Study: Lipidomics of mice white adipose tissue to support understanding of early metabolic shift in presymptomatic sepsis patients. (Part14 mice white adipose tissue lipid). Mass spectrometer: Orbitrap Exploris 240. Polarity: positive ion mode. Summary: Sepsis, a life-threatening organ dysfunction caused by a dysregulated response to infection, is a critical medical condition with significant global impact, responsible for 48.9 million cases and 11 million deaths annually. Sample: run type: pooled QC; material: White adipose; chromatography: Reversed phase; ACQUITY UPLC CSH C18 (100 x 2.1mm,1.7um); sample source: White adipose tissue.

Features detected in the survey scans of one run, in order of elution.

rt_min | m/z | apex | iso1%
14.82 | 1235.325 | 7.6e5 | 72
14.83 | 1369.184 | 5.2e6 | 93
14.83 | 1424.246 | 2.5e6 | 95
14.83 | 1303.421 | 1.4e6 | -
14.84 | 202.078 | 5.7e6 | 11
14.84 | 1290.421 | 3.5e6 | -
14.84 | 1368.184 | 3.3e6 | -
14.84 | 1304.430 | 3.3e6 | 111
14.84 | 1263.198 | 2.0e6 | 104
14.84 | 1159.183 | 1.6e6 | 90
14.84 | 1249.236 | 1.5e6 | 112
14.84 | 203.086 | 1.3e6 | -
14.84 | 1309.308 | 1.0e6 | 100
14.84 | 1187.305 | 1.0e6 | 47
14.84 | 359.029 | 9.5e5 | 25
14.84 | 1289.407 | 9.1e5 | -
14.84 | 1186.307 | 8.2e5 | -
14.84 | 821.605 | 8.0e5 | -
14.84 | 355.070 | 7.6e5 | 28
14.84 | 1308.306 | 7.5e5 | -
14.84 | 1248.360 | 7.0e5 | -
14.84 | 1185.308 | 6.9e5 | -
14.84 | 906.260 | 5.9e5 | -
14.84 | 907.261 | 5.6e5 | 78
14.85 | 1291.423 | 5.4e6 | 102
14.85 | 800.676 | 2.5e6 | 61
14.85 | 754.650 | 1.4e6 | 48
14.85 | 1263.548 | 1.3e6 | 92
14.85 | 1429.352 | 1.3e6 | 88
14.85 | 299.062 | 1.1e6 | -
14.85 | 1296.284 | 9.4e5 | 50
14.85 | 805.631 | 8.7e5 | -
14.85 | 996.309 | 8.6e5 | 72
14.85 | 806.635 | 8.5e5 | -
14.85 | 1428.349 | 8.1e5 | -
14.87 | 1327.320 | 2.5e6 | 63
14.87 | 680.619 | 8.5e5 | 37
14.87 | 1205.348 | 8.2e5 | -
14.87 | 856.738 | 7.0e5 | -
14.87 | 1353.250 | 6.5e5 | 86
